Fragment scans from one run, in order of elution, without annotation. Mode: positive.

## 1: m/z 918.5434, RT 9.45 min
M/Z: 916.186 784.574 783.567 783.434 782.568 725.507 724.493 723.497 723.430 600.507 599.501 577.512 421.234 146.981
Relative intensity: 47 156 479 53 1000 47 165 364 122 143 232 85 54 394

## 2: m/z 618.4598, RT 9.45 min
M/Z: 616.588 616.496 615.495 587.418 562.508 561.504 561.412 560.494 545.450 540.009 477.990 455.995 393.968 321.249
Relative intensity: 157 232 268 96 141 391 192 1000 95 451 240 90 118 92

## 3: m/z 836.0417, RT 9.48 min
M/Z: 836.046 834.338 834.150 833.584 832.582 825.349 782.570 774.513 773.506 650.528 649.514 226.953 184.073 158.959
Relative intensity: 483 403 293 965 1000 347 556 373 400 296 396 442 559 252

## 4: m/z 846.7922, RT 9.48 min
M/Z: 843.534 843.345 834.334 834.155 784.565 783.576 782.568 782.386 780.561 724.484 723.487 599.491 146.982
Relative intensity: 48 31 33 33 31 236 1000 52 59 35 167 38 88

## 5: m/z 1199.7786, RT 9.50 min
M/Z: 1199.777 1197.744 810.582 784.530 783.659 783.557 783.416 782.566 782.334 756.558 724.502 724.413 723.472 146.986
Relative intensity: 1000 67 33 19 18 79 28 216 23 31 22 20 19 37

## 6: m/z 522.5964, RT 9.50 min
M/Z: 522.589 520.455 519.440 519.357 298.347 282.273 270.322 268.303 265.268 264.268 252.259 209.110 97.099 95.090
Relative intensity: 1000 37 50 23 35 32 56 20 34 214 24 37 19 27

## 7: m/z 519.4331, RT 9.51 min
M/Z: 519.439 517.457 517.376 404.424 349.258 298.346 283.282 282.273 270.314 265.264 264.263 252.274 139.110 139.035
Relative intensity: 783 594 135 149 146 127 176 182 192 211 1000 348 169 207

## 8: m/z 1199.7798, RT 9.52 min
M/Z: 1199.784 1197.755 832.572 809.579 784.584 784.501 783.558 782.555 782.454 756.558 730.284 723.489 599.512 146.983
Relative intensity: 1000 81 27 29 32 33 92 216 55 33 30 67 36 36

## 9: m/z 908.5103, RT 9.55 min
M/Z: 905.597 841.537 840.570 840.495 784.591 783.571 782.568 756.545 725.513 724.487 723.502 599.512 421.233 146.982
Relative intensity: 54 49 59 42 85 423 1000 49 41 54 161 73 52 65

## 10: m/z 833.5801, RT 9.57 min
M/Z: 833.592 831.510 816.727 813.746 807.731 775.519 774.489 773.514 773.390 650.523 649.519 649.461 226.952 184.074
Relative intensity: 1000 162 176 158 210 166 392 808 179 458 726 292 640 512

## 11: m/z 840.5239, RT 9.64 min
M/Z: 840.521 837.565 837.147 836.941 796.505 784.562 783.574 782.566 782.431 782.388 724.492 723.493 599.502 184.076
Relative intensity: 295 52 99 83 57 161 410 1000 73 58 77 194 65 76

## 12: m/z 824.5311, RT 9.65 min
M/Z: 824.530 823.028 822.584 822.485 821.961 811.362 808.301 758.556 757.554 756.545 698.473 697.475 573.477 216.921
Relative intensity: 272 71 85 116 69 77 79 159 577 1000 136 211 69 89

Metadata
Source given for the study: animalia
Instrument: maXis
Preparation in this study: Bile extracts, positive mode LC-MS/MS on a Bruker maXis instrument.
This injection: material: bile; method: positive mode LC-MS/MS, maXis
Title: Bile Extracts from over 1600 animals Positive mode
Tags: Bile Acids, Animals, Bile Salts
